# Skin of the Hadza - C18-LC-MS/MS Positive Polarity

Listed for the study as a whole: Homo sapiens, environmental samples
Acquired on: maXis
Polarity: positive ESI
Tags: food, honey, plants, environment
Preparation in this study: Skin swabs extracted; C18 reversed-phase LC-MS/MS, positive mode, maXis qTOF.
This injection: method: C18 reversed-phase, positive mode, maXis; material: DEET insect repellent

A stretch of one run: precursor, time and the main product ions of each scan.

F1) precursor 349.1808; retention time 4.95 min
[83.0794,320 | 95.0470,412 | 100.0696,1000 | 105.0670,451 | 119.0418,745 | 172.0976,320 | 198.1081,353 | 213.1557,320 | 221.1033,327 | 237.1378,346 | 255.0972,523 | 263.1200,333 | 276.0731,412 | 276.1117,333 | 278.0668,392 | 287.1886,405 | 293.1524,353 | 296.0811,987 | 310.0903,379 | 338.1416,366 | 347.1585,569 | 349.1819,948]

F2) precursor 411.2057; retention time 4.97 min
[112.0782,172 | 113.0907,204 | 119.0418,611 | 120.9570,176 | 155.0960,213 | 173.0505,163 | 190.1106,270 | 192.1353,226 | 204.0878,395 | 233.1466,166 | 265.0355,257 | 266.0410,364 | 274.0403,179 | 283.0393,266 | 285.0256,166 | 336.1075,279 | 337.1143,201 | 360.8736,172 | 371.1850,185 | 376.0886,176 | 409.1934,501 | 411.2061,1000]

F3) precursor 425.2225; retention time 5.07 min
[91.0498,54 | 119.0426,728 | 120.0463,110 | 146.1331,34 | 171.1324,32 | 190.0742,57 | 190.1131,628 | 191.1179,99 | 192.1241,67 | 218.1060,92 | 219.1058,33 | 259.9115,34 | 263.1971,59 | 278.1905,35 | 320.2018,34 | 363.0685,33 | 367.1544,43 | 379.3407,39 | 411.2047,62 | 411.2574,34 | 414.8720,36 | 425.2231,1000]

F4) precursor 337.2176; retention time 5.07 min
[92.0550,108 | 119.0435,203 | 190.1119,114 | 191.1385,114 | 193.0950,137 | 194.0493,102 | 205.1116,149 | 223.1836,98 | 225.1084,154 | 235.1643,174 | 245.9188,154 | 264.2339,199 | 273.0777,106 | 292.1458,116 | 294.0724,104 | 307.1427,131 | 313.9993,98 | 318.1063,100 | 320.0702,108 | 331.1770,156 | 335.2023,255 | 337.2184,1000]

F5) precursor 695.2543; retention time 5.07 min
[141.0847,108 | 181.0797,127 | 183.1079,110 | 192.1320,112 | 226.1158,117 | 253.1475,202 | 282.1638,104 | 301.1272,120 | 376.1823,108 | 381.1691,103 | 392.1385,133 | 405.8427,113 | 515.2001,227 | 539.1395,104 | 547.0437,104 | 558.9232,120 | 575.2211,131 | 635.2292,354 | 678.6683,106 | 693.1993,133 | 693.2741,142 | 695.2492,1000]

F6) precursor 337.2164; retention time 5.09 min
[83.0811,188 | 105.0669,231 | 109.0908,198 | 114.0890,182 | 119.0425,162 | 121.0972,188 | 144.0853,224 | 163.0647,178 | 168.9898,175 | 178.1253,218 | 193.1206,182 | 204.1019,261 | 223.0646,251 | 223.0854,172 | 225.0943,175 | 246.2398,211 | 293.1931,214 | 301.1941,218 | 303.1000,162 | 312.0819,172 | 335.1975,396 | 337.2192,1000]

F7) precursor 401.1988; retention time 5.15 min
[119.0424,55 | 123.0738,41 | 148.1035,54 | 157.0953,37 | 174.0141,42 | 189.9822,43 | 191.0140,39 | 210.1008,46 | 214.1052,58 | 226.0491,43 | 281.1617,68 | 283.6876,37 | 300.1056,45 | 329.1887,39 | 333.0451,46 | 340.2054,47 | 361.2093,46 | 364.3599,41 | 381.2684,48 | 392.2077,39 | 399.1808,78 | 401.1997,1000]

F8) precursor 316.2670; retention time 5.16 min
[97.0614,150 | 109.0988,153 | 119.0405,223 | 149.0513,164 | 152.1021,161 | 163.0439,159 | 166.8997,161 | 207.1632,170 | 214.1110,167 | 216.0430,159 | 217.1782,159 | 225.0787,167 | 233.1797,203 | 234.0496,153 | 242.0281,181 | 255.9289,153 | 257.1166,156 | 280.2461,161 | 298.1251,153 | 298.2484,226 | 299.2452,164 | 316.2665,1000]

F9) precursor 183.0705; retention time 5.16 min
[74.9110,37 | 93.0626,46 | 100.1132,56 | 101.9457,37 | 105.0274,573 | 106.0305,137 | 107.0794,38 | 128.9745,33 | 136.0781,44 | 140.9354,34 | 141.9530,165 | 144.0299,51 | 146.0123,35 | 147.1098,50 | 151.0324,31 | 159.9615,93 | 160.9764,35 | 177.9650,37 | 178.9849,37 | 180.0050,48 | 181.0120,32 | 183.0708,1000]

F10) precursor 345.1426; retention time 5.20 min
[91.0511,189 | 103.0449,219 | 119.0232,211 | 119.0406,219 | 134.0015,207 | 150.0595,230 | 181.0740,241 | 183.1640,207 | 190.1087,182 | 204.1102,230 | 217.0657,219 | 219.1062,219 | 221.1385,185 | 250.1075,233 | 263.0713,233 | 265.2117,204 | 270.0336,219 | 274.0703,207 | 303.2002,215 | 322.1966,200 | 343.2272,219 | 345.1429,1000]

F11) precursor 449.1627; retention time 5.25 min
[165.0784,44 | 168.0960,46 | 170.0503,47 | 171.1020,38 | 176.0594,77 | 181.0707,39 | 191.0742,37 | 204.0892,328 | 205.0923,69 | 213.1006,58 | 219.0849,39 | 226.9405,40 | 229.0870,39 | 250.0753,46 | 258.2205,43 | 321.0998,44 | 323.1347,39 | 334.9159,40 | 445.4609,39 | 446.7207,44 | 447.2001,168 | 449.1626,1000]

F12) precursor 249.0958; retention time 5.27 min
[77.0353,57 | 87.0151,66 | 93.0624,99 | 114.9755,75 | 170.0440,56 | 171.0497,61 | 183.0340,74 | 206.9365,74 | 208.0534,53 | 210.0714,59 | 214.0842,71 | 214.9112,49 | 219.0953,74 | 225.0721,66 | 227.0933,129 | 227.9295,53 | 232.0511,52 | 237.0598,99 | 237.1302,67 | 238.0894,79 | 240.0814,74 | 249.0957,1000]

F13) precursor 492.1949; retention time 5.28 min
[117.0833,715 | 119.0812,437 | 123.1110,417 | 149.0487,1000 | 151.0198,404 | 163.0661,689 | 190.1092,689 | 193.0746,450 | 198.0313,404 | 199.1183,424 | 221.1096,411 | 234.0481,377 | 245.1476,404 | 249.1639,377 | 267.0154,384 | 287.1901,510 | 333.1530,411 | 417.1939,603 | 427.2625,503 | 432.6836,563 | 435.1436,444 | 476.1974,411]

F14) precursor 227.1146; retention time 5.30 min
[83.0817,1000 | 99.0711,303 | 109.0900,287 | 110.9711,197 | 111.1109,261 | 114.0860,362 | 117.0633,234 | 137.0836,207 | 145.9444,202 | 145.9781,250 | 153.0051,250 | 155.0985,261 | 167.9589,213 | 171.0052,218 | 186.9926,234 | 192.1635,186 | 194.0919,298 | 202.9432,277 | 203.1018,234 | 209.1817,218 | 218.0290,207 | 219.0753,213]

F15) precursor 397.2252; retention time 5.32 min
[91.0499,98 | 100.0664,76 | 119.0408,616 | 120.0448,171 | 183.0526,53 | 190.1111,465 | 191.1179,104 | 235.0901,56 | 251.0517,86 | 252.0276,56 | 253.0725,128 | 271.0787,92 | 272.0850,53 | 300.2716,219 | 308.1933,50 | 324.1411,172 | 342.1497,487 | 343.1509,82 | 343.1559,115 | 381.2329,87 | 382.2381,55 | 397.2263,1000]

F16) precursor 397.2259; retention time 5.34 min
[91.9953,73 | 113.0924,73 | 119.0416,622 | 120.0435,109 | 126.0847,67 | 133.0795,77 | 144.0773,77 | 190.1139,226 | 190.1479,85 | 191.1139,105 | 194.0591,69 | 207.1100,87 | 251.0556,115 | 253.0694,136 | 265.1702,73 | 300.2734,87 | 324.1410,78 | 342.1482,253 | 382.2095,73 | 395.1479,162 | 395.3155,74 | 397.2257,1000]

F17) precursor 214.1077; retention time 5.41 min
[97.9866,186 | 99.0751,141 | 100.9900,191 | 107.0769,122 | 113.0881,166 | 121.0941,122 | 125.9851,161 | 127.1046,188 | 135.1076,139 | 143.0480,202 | 149.1263,133 | 151.0563,125 | 159.1096,180 | 161.9965,141 | 169.0842,122 | 177.0558,180 | 190.0884,169 | 191.0628,136 | 192.0783,155 | 195.1219,130 | 201.0811,144 | 214.1085,1000]

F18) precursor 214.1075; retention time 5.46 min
[81.0652,176 | 97.0944,116 | 105.0499,114 | 121.0964,173 | 125.9774,143 | 131.0824,122 | 133.0909,100 | 133.9593,73 | 135.1053,151 | 143.9936,157 | 153.1159,105 | 159.1021,105 | 164.9937,122 | 166.9942,114 | 173.9977,154 | 176.0598,127 | 179.1013,100 | 179.9991,124 | 189.9953,103 | 195.1266,111 | 211.8240,76 | 214.1085,1000]

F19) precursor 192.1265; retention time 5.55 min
[91.0465,20 | 92.0520,14 | 100.0687,11 | 100.1183,10 | 101.0735,10 | 105.0250,25 | 109.0584,14 | 118.9135,11 | 119.0411,276 | 119.0614,16 | 120.0457,38 | 121.0630,8 | 129.8397,15 | 137.0528,10 | 146.0496,8 | 148.9179,8 | 149.0510,12 | 149.0780,12 | 153.9404,20 | 192.1268,1000]

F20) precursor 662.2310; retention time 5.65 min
[337.0840,314 | 338.0861,48 | 345.1299,22 | 348.1370,1000 | 349.1391,234 | 350.1406,33]

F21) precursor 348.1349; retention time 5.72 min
[88.0152,43 | 105.0290,47 | 116.0443,105 | 118.0340,38 | 149.0476,41 | 151.0887,48 | 173.1115,37 | 178.9863,39 | 186.0442,38 | 223.0292,36 | 248.0683,50 | 263.1941,41 | 264.0301,41 | 264.2239,43 | 267.0398,50 | 269.0741,39 | 275.0587,38 | 280.0490,45 | 286.0103,39 | 303.1033,42 | 310.9692,41 | 348.1353,1000]

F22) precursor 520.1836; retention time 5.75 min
[99.0372,110 | 104.0289,40 | 105.0272,68 | 121.0913,39 | 149.0503,1000 | 150.0528,192 | 151.0530,43 | 166.0843,52 | 184.0627,130 | 193.0722,186 | 199.1535,51 | 263.2326,42 | 293.0852,264 | 294.0834,53 | 296.2065,42 | 337.1059,98 | 355.2666,49 | 378.2777,45 | 391.2242,41 | 404.9885,41 | 503.1654,50 | 520.1808,133]

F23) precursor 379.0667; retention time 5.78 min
[120.0411,52 | 121.0583,48 | 137.0642,68 | 148.0116,53 | 162.0385,59 | 168.0713,58 | 185.1204,52 | 191.1174,56 | 204.1588,50 | 205.0802,61 | 212.1931,58 | 220.1405,54 | 244.0295,55 | 245.0524,54 | 259.1999,65 | 336.2166,50 | 337.0795,104 | 338.0812,81 | 339.0900,51 | 340.0772,56 | 377.1432,70 | 379.0670,1000]

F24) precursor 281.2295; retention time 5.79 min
[93.0655,469 | 95.0787,522 | 107.0803,558 | 109.0933,531 | 111.0689,487 | 111.1084,885 | 119.0716,566 | 139.1029,575 | 149.1218,575 | 151.0749,487 | 163.1378,513 | 189.1509,469 | 191.1137,593 | 196.0484,513 | 198.1389,478 | 200.8994,469 | 220.1611,1000 | 220.9939,496 | 235.2362,496 | 245.2070,690 | 269.1031,504 | 281.2263,832]

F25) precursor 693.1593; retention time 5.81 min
[123.0347,72 | 139.0636,130 | 164.0969,81 | 206.1135,78 | 209.1050,78 | 234.1308,73 | 296.0685,68 | 334.1155,97 | 337.0819,406 | 338.0891,131 | 376.1650,75 | 379.0646,1000 | 380.0696,203 | 381.0629,193 | 381.1896,68 | 386.9873,73 | 486.8633,104 | 604.2807,71 | 689.2825,76 | 690.2851,100 | 691.2708,77 | 691.2869,114]

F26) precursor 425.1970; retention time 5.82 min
[105.0183,109 | 114.0833,200 | 136.9125,104 | 151.0704,116 | 190.1250,126 | 203.1179,301 | 220.1723,113 | 221.0405,143 | 251.0342,271 | 255.0547,108 | 279.0280,338 | 280.0322,121 | 281.0442,165 | 293.1182,129 | 301.0404,116 | 352.1118,733 | 353.1139,222 | 353.1382,113 | 364.0932,131 | 391.3148,104 | 423.1677,109 | 425.1968,1000]

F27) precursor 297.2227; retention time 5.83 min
[95.0803,429 | 97.0954,335 | 110.0529,342 | 111.1062,342 | 123.1097,360 | 127.1045,509 | 128.0633,373 | 135.1100,410 | 139.1032,447 | 147.1079,335 | 166.1175,385 | 184.1311,385 | 191.1146,671 | 195.1247,348 | 201.1497,478 | 207.2033,435 | 233.2282,590 | 243.2157,435 | 245.2135,354 | 272.9842,329 | 279.2140,1000 | 297.2260,925]

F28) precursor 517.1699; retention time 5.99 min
[105.0269,66 | 113.0507,28 | 136.9935,22 | 149.0495,1000 | 150.0516,102 | 151.0568,20 | 193.0714,188 | 194.0738,35 | 200.0845,27 | 201.1095,22 | 222.0992,20 | 237.1912,20 | 267.0409,21 | 279.1039,23 | 307.0962,144 | 308.0976,47 | 351.1174,83 | 410.1310,32 | 459.1718,20 | 515.2723,25]

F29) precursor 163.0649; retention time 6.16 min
[84.9531,31 | 104.9776,41 | 105.0260,605 | 105.1121,13 | 106.0296,75 | 106.9196,33 | 106.9361,35 | 139.9736,38 | 140.9572,41 | 141.9787,22 | 143.9803,17 | 145.0582,43 | 163.0647,1000]

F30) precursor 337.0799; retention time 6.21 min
[105.0279,70 | 116.0424,48 | 125.0867,49 | 164.9503,54 | 189.1028,45 | 198.1708,47 | 215.0009,45 | 220.0855,54 | 240.0714,53 | 261.2369,49 | 266.0455,47 | 271.1462,51 | 293.2479,44 | 294.3008,45 | 296.3042,43 | 314.0941,56 | 319.2541,53 | 322.2218,50 | 335.1974,82 | 335.2411,64 | 335.2884,42 | 337.0803,1000]

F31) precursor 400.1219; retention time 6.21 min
[119.0399,288 | 125.0845,214 | 141.0217,245 | 162.0725,245 | 163.0618,506 | 175.1224,385 | 219.0544,257 | 225.1191,218 | 233.1523,253 | 252.0459,234 | 269.1106,222 | 291.0153,226 | 311.1625,245 | 338.1120,296 | 341.1787,249 | 345.0408,300 | 347.0351,253 | 348.0877,335 | 360.0914,397 | 361.0930,280 | 362.0836,502 | 400.1229,1000]

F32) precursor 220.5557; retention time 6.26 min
[95.0757,82 | 104.8647,100 | 104.9849,100 | 105.0256,1000 | 106.0304,205 | 107.8624,96 | 160.9787,490 | 163.0643,330 | 163.9785,94 | 164.9857,82 | 177.9479,102 | 178.0514,87 | 178.9888,381 | 182.9795,91 | 188.9821,80 | 196.9988,283 | 200.1259,107 | 209.0471,871 | 210.0474,136 | 215.0085,234 | 218.0486,116 | 219.0128,241]

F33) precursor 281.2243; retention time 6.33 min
[83.0772,402 | 95.0784,405 | 97.0940,848 | 109.0920,317 | 111.1064,848 | 123.1084,301 | 125.1215,402 | 137.0845,405 | 139.1010,323 | 139.1369,413 | 147.1028,362 | 151.0980,433 | 151.1371,281 | 161.1177,624 | 163.1347,292 | 179.1309,289 | 183.1226,323 | 189.1453,388 | 199.1528,334 | 245.2061,792 | 263.2183,1000 | 281.2282,564]

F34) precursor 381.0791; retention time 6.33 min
[102.9752,157 | 120.9902,160 | 121.0454,166 | 126.0147,184 | 148.0134,432 | 160.0603,118 | 186.1249,124 | 190.0593,130 | 191.1151,568 | 201.1554,208 | 213.0964,260 | 213.1608,145 | 225.1561,169 | 233.1461,154 | 234.1490,175 | 241.1797,172 | 255.0608,172 | 285.2190,157 | 321.2422,121 | 355.1808,160 | 363.2883,175 | 381.0786,1000]

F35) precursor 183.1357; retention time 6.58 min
[95.0838,94 | 109.0994,116 | 113.0609,86 | 125.0701,90 | 127.0748,68 | 139.1088,104 | 141.0950,88 | 141.9536,112 | 143.9963,118 | 156.1418,94 | 158.9792,126 | 162.0093,102 | 166.1194,78 | 183.1354,1000]

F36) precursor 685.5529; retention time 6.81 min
[89.0643,244 | 99.1247,106 | 113.1391,79 | 117.0963,118 | 127.1564,93 | 133.0940,441 | 161.1300,63 | 177.1234,441 | 221.1522,113 | 227.2504,92 | 265.1819,79 | 271.2822,90 | 315.3057,90 | 354.2428,61 | 359.3350,72 | 403.3694,70 | 415.2845,63 | 441.2932,68 | 503.3376,284 | 641.5189,90 | 682.9676,61 | 685.5507,1000]

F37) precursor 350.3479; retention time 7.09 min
[89.0656,115 | 95.0886,29 | 97.1088,28 | 113.1390,51 | 125.1368,31 | 133.0952,56 | 141.1712,51 | 150.9960,29 | 151.1057,1000 | 151.1357,30 | 152.1084,82 | 153.1098,41 | 169.1095,34 | 183.2222,59 | 184.2087,33 | 227.2574,28 | 271.2742,37 | 286.1366,39 | 317.2105,37 | 333.3195,438 | 334.3234,112 | 335.3337,30]

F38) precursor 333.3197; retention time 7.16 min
[84.9787,153 | 89.0644,319 | 97.1098,180 | 98.9860,131 | 99.1211,207 | 102.9899,150 | 105.0399,319 | 107.0764,147 | 119.0236,136 | 124.1203,128 | 133.0952,452 | 147.1244,147 | 149.0695,575 | 151.1066,1000 | 152.1073,289 | 195.1387,136 | 260.1455,136 | 304.2814,153 | 308.2720,142 | 313.0730,131 | 322.1795,131 | 330.1906,155]

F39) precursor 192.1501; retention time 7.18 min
[91.0645,30 | 100.0819,55 | 101.0860,43 | 119.0568,247 | 120.0584,48 | 139.0180,36 | 174.0683,31 | 176.1336,54 | 189.1227,47 | 192.1491,1000]

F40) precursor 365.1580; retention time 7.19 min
[103.0505,96 | 103.0808,87 | 105.0155,84 | 119.0748,96 | 148.0761,101 | 151.1012,143 | 173.1514,117 | 189.1747,82 | 204.0935,86 | 247.0981,91 | 251.0580,150 | 303.3349,140 | 311.1482,86 | 311.3236,96 | 333.2142,112 | 341.2319,99 | 343.2328,115 | 347.2943,91 | 348.3009,91 | 355.2487,113 | 363.2604,119 | 365.1583,1000]

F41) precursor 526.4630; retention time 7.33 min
[89.0657,294 | 99.0989,162 | 103.0445,157 | 119.0584,201 | 133.0934,624 | 137.1048,165 | 177.0743,154 | 205.1289,190 | 211.1496,157 | 233.0928,157 | 246.1958,168 | 248.0837,190 | 265.1628,201 | 269.0405,148 | 299.2627,162 | 337.1252,148 | 465.3199,151 | 465.3826,170 | 509.4402,901 | 510.4330,330 | 524.3635,151 | 526.4581,1000]

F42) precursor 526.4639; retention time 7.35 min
[89.0632,417 | 97.0728,323 | 119.9671,247 | 133.0975,305 | 174.1368,269 | 181.1322,251 | 183.2186,260 | 184.2361,260 | 195.1501,251 | 199.0636,282 | 209.2099,292 | 227.2220,265 | 239.1622,260 | 279.2509,265 | 327.2259,350 | 328.2524,314 | 386.0097,309 | 501.4235,287 | 509.4353,462 | 510.5201,251 | 516.3859,287 | 526.4617,1000]

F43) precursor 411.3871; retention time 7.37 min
[111.1291,202 | 135.1309,171 | 140.1151,191 | 157.1100,293 | 161.1517,217 | 213.1806,179 | 217.1726,197 | 240.2827,185 | 269.2189,208 | 279.2475,177 | 280.2119,182 | 280.2751,199 | 296.3226,211 | 337.3395,177 | 349.3567,168 | 353.2848,316 | 366.4283,197 | 369.3752,211 | 376.3401,225 | 383.4103,236 | 393.3766,345 | 411.3866,1000]

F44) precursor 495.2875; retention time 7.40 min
[85.1053,137 | 89.0660,140 | 133.0948,160 | 157.0987,105 | 205.2058,78 | 211.1526,86 | 214.1315,156 | 215.1351,78 | 239.1714,102 | 273.0263,89 | 297.1891,82 | 303.3388,86 | 327.0924,139 | 383.1558,253 | 383.3540,115 | 384.1627,109 | 384.7450,85 | 420.4531,79 | 439.2215,420 | 492.3633,149 | 493.3391,113 | 495.2872,1000]

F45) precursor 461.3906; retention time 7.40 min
[93.0716,254 | 133.0976,254 | 157.0514,262 | 170.1197,246 | 175.0830,242 | 185.1423,585 | 193.1084,258 | 227.1992,250 | 257.1689,254 | 281.2512,277 | 293.1516,319 | 347.2083,242 | 379.3671,423 | 397.3667,315 | 415.3659,365 | 416.3902,242 | 425.3665,1000 | 426.3712,738 | 427.3788,246 | 443.3858,412 | 443.4679,400 | 459.3823,296]

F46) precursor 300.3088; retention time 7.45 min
[83.0906,211 | 95.0909,188 | 97.1109,244 | 107.0957,137 | 111.0893,137 | 115.0831,137 | 119.0520,149 | 121.0737,173 | 125.1371,188 | 126.1087,170 | 129.1296,188 | 143.1390,167 | 165.0876,170 | 165.1749,155 | 169.1356,140 | 169.1744,152 | 219.1577,152 | 265.2694,143 | 281.2721,176 | 282.2945,506 | 283.2928,256 | 300.3081,1000]

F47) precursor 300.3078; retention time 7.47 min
[81.0695,233 | 97.0335,259 | 97.0707,254 | 97.1081,357 | 107.0959,378 | 109.1096,280 | 111.0918,295 | 139.1189,249 | 165.1769,244 | 173.1306,295 | 175.1588,295 | 195.1917,264 | 198.2312,244 | 247.2537,306 | 251.1339,259 | 257.2645,352 | 258.2061,264 | 265.2664,295 | 282.2988,420 | 283.1955,420 | 284.2920,280 | 300.3063,1000]

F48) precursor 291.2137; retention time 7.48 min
[75.9142,54 | 133.0815,168 | 151.1183,97 | 161.0708,1000 | 161.0934,153 | 162.0729,214 | 167.1092,99 | 175.0139,97 | 178.0757,122 | 179.0806,857 | 180.0579,61 | 180.0838,224 | 181.0918,82 | 191.1515,84 | 207.1613,84 | 218.1315,128 | 219.1458,148 | 219.1859,117 | 230.1170,105 | 232.0907,153 | 245.1393,107 | 275.2216,64]

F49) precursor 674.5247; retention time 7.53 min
[126.1017,91 | 133.1020,84 | 138.1011,168 | 158.0934,130 | 165.1051,91 | 174.1226,90 | 176.1096,129 | 250.1828,82 | 356.3722,110 | 365.1725,99 | 458.4139,84 | 494.4513,133 | 495.4546,105 | 496.4283,137 | 496.5590,91 | 512.4642,1000 | 513.0544,83 | 513.4647,488 | 514.4432,374 | 515.4491,101 | 672.5225,83 | 674.5273,235]

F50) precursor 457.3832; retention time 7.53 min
[91.0588,63 | 119.0560,330 | 120.0613,64 | 137.1418,47 | 175.1532,58 | 187.1672,53 | 190.1329,67 | 191.1421,184 | 193.1743,56 | 219.1733,105 | 269.0128,60 | 358.0179,80 | 395.3843,64 | 396.4058,89 | 411.3542,55 | 413.4024,71 | 414.4070,78 | 421.3686,90 | 439.3793,74 | 441.3290,52 | 455.3758,117 | 457.3821,1000]

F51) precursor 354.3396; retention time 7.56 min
[77.0111,136 | 83.0922,146 | 97.1038,207 | 99.0716,272 | 101.0479,238 | 102.0718,151 | 123.1276,141 | 125.0456,148 | 131.0979,148 | 145.1174,158 | 199.1331,202 | 205.1086,170 | 209.1086,156 | 314.3211,168 | 319.3213,180 | 331.2134,153 | 331.3223,1000 | 332.3279,156 | 336.3168,151 | 336.3678,199 | 349.3325,139 | 354.3369,579]

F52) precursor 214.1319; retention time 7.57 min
[124.0891,267 | 133.9198,137 | 194.9607,237 | 211.1636,412 | 214.1294,1000]

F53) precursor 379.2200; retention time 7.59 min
[85.1051,197 | 90.0710,253 | 111.1257,193 | 120.9838,346 | 121.1280,230 | 121.9808,201 | 122.9864,238 | 136.9811,182 | 174.9975,234 | 179.1016,242 | 193.0107,1000 | 194.9995,186 | 195.1384,208 | 249.0925,201 | 315.0598,193 | 334.3215,208 | 361.2071,487 | 363.1940,390 | 365.1949,193 | 377.2461,204 | 377.3246,238 | 377.3542,279]

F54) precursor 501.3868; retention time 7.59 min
[95.0904,200 | 116.0660,174 | 149.0331,177 | 155.1109,177 | 190.1272,229 | 199.1387,226 | 215.1344,223 | 223.1546,171 | 283.3022,210 | 323.2576,177 | 331.1626,200 | 368.1302,213 | 395.3218,207 | 442.2505,207 | 443.3534,187 | 457.3533,289 | 458.4291,187 | 484.4100,210 | 498.3045,384 | 499.3142,216 | 499.3777,197 | 501.3916,1000]

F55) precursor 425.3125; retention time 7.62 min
[95.0535,20 | 99.0491,18 | 160.8130,18 | 162.9886,17 | 166.0950,21 | 188.1610,17 | 193.1049,19 | 199.0123,19 | 207.1779,19 | 260.1160,17 | 260.9729,19 | 288.9436,18 | 347.8517,19 | 349.1954,18 | 351.2567,17 | 365.1528,18 | 368.2780,25 | 369.2735,18 | 376.3581,19 | 382.3682,17 | 395.3333,18 | 425.3122,1000]

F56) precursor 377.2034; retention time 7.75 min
[85.1062,160 | 95.0901,114 | 100.0825,110 | 102.9912,590 | 120.9833,125 | 121.0030,112 | 127.1580,107 | 143.1167,107 | 147.0020,158 | 147.9738,164 | 156.1466,197 | 156.1696,114 | 173.1217,105 | 179.1049,138 | 190.9950,1000 | 191.0433,145 | 191.9954,265 | 250.1003,121 | 284.0673,107 | 317.2116,114 | 361.1963,114 | 361.3134,145]

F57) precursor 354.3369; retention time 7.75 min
[109.0527,335 | 111.1221,395 | 113.0862,355 | 123.1249,421 | 131.0951,585 | 141.1162,665 | 142.1147,342 | 150.1049,342 | 161.1077,329 | 163.1279,362 | 189.1327,303 | 195.1905,322 | 295.1855,342 | 297.3029,454 | 313.1946,335 | 313.3058,585 | 314.3180,408 | 323.7894,401 | 331.3218,967 | 332.3224,803 | 352.2964,395 | 354.3381,1000]

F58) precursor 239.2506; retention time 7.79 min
[81.0738,664 | 83.0905,369 | 84.0972,259 | 85.0699,138 | 85.1047,482 | 85.1196,165 | 86.1102,278 | 95.0909,1000 | 97.1077,185 | 99.1216,394 | 109.1058,397 | 111.1311,204 | 113.1359,151 | 115.0867,165 | 123.1223,284 | 124.1280,171 | 125.1407,264 | 127.1535,146 | 137.1425,176 | 137.1645,146 | 165.1964,138 | 239.2495,355]

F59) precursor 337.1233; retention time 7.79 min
[111.1255,52 | 119.0599,58 | 123.1249,48 | 133.1083,62 | 163.1584,125 | 180.1823,53 | 189.1737,50 | 209.2037,50 | 218.1274,59 | 239.2222,69 | 251.2553,56 | 257.2649,62 | 277.1432,51 | 277.2690,80 | 298.2988,64 | 303.2676,58 | 303.7560,60 | 319.3038,55 | 321.3333,57 | 322.3350,52 | 330.1384,55 | 337.1225,1000]

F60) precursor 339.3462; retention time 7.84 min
[83.9206,343 | 98.1075,268 | 107.0976,333 | 107.1164,338 | 111.1265,268 | 121.1068,296 | 128.1212,277 | 142.1767,268 | 149.1372,296 | 155.0786,296 | 163.1613,282 | 181.1662,380 | 191.2005,286 | 196.1879,277 | 223.2151,329 | 239.2491,408 | 257.2608,610 | 303.3324,301 | 321.3253,451 | 321.3641,347 | 337.1255,1000 | 337.2897,296]
